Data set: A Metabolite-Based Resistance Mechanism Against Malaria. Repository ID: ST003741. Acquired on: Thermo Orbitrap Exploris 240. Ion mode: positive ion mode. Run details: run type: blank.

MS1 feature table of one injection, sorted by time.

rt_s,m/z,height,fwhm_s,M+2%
419,557.4441,9.9e3,6,-
420,377.3255,1.1e4,13,-
420,101.1152,1.0e4,92,-
422,114.1275,1.0e4,62,-
423,227.1274,1.1e4,69,-
424,255.0077,1.6e4,11,-
425,265.0365,2.2e4,10,-
425,139.0498,2.0e4,9,-
425,351.3293,1.2e4,11,-
425,354.2480,1.1e4,30,-
425,112.0503,1.1e4,6,-
425,288.1800,1.1e4,79,-
426,116.0704,8.8e4,43,-
426,123.0914,3.1e4,10,-
426,165.0509,2.5e4,9,-
426,264.0387,1.8e4,8,-
426,266.0093,1.4e4,8,-
427,224.0100,2.9e4,8,-
427,331.1177,2.2e4,41,-
427,223.0122,2.2e4,7,-
427,244.9940,1.7e4,11,-
427,155.1064,1.2e4,23,-
427,261.9658,1.1e4,5,-
427,254.0099,1.1e4,6,-
427,173.1644,1.0e4,15,-
428,245.9919,1.8e4,11,-
428,71.0602,1.0e4,56,-
429,345.1330,1.1e4,46,-
429,332.3202,1.1e4,18,-
429,367.2682,9.8e3,68,-
430,494.8107,3.4e4,102,-
431,201.1094,9.8e3,11,-
433,274.1415,1.1e4,7,-
434,332.3428,1.3e4,16,-
434,162.9807,1.1e4,74,-
434,182.0219,1.0e4,22,-
434,281.1953,9.4e3,14,-
435,312.8392,1.1e4,18,-
436,72.0442,1.0e4,60,-
437,282.0027,1.0e4,6,-
438,285.0109,2.7e4,7,-
438,286.0088,2.5e4,8,-
438,205.0678,1.9e4,6,-
438,287.0063,1.2e4,5,-
438,368.2191,1.1e4,28,-
438,199.9876,1.0e4,157,-
438,200.1641,9.6e3,21,-
439,306.9928,1.9e4,7,-
440,307.8918,2.4e4,12,-
440,158.9610,9.9e3,47,-
441,179.0634,1.0e4,30,-
441,236.1640,9.4e3,8,-
442,202.9151,1.3e4,54,-
442,181.1696,1.0e4,68,-
443,171.1852,1.0e4,26,-
443,328.2323,1.6e4,128,-
443,382.2792,1.1e4,79,-
443,370.2945,1.0e4,17,-
443,114.1275,1.0e4,22,-
444,307.8923,3.5e4,14,-
445,177.1131,1.2e4,21,-
446,153.1383,1.1e4,73,-
447,90.9764,4.9e4,33,-
447,297.8636,2.1e4,70,-
447,389.2569,9.5e3,31,-
448,162.1122,7.4e4,5,-
448,350.8455,1.1e4,49,-
449,422.3832,1.4e4,75,-
449,196.1328,1.0e4,9,-
450,290.0264,2.4e4,8,-
450,331.0525,1.4e4,11,-
450,196.1539,1.1e4,20,-
451,240.1801,7.1e4,133,-
451,313.0057,3.0e4,6,-
451,312.0079,2.6e4,12,-
451,292.0211,1.4e4,8,-
451,302.9769,1.3e4,11,-
451,129.0640,1.3e4,14,-
451,314.0033,1.3e4,5,-
451,379.9953,1.2e4,12,-
451,436.3988,1.1e4,27,-
451,153.0639,1.1e4,11,-
451,370.9641,9.8e3,5,-
452,232.0648,9.3e4,12,-
452,187.0976,5.6e4,11,-
452,142.0955,3.8e4,7,-
452,300.0521,1.8e4,6,-
452,322.2581,1.8e4,83,-
452,380.9930,1.5e4,10,-
453,248.0387,2.7e4,13,-
453,291.0238,1.7e4,10,-
453,332.3433,1.3e4,8,-
453,337.3135,1.2e4,56,-
453,354.0321,1.2e4,10,-
453,112.0503,9.6e3,6,-
453,343.3313,9.5e3,12,-
454,293.1953,1.6e4,104,-
454,218.1495,1.1e4,15,-
456,272.1852,1.3e4,74,-
456,60.0555,1.2e4,77,-
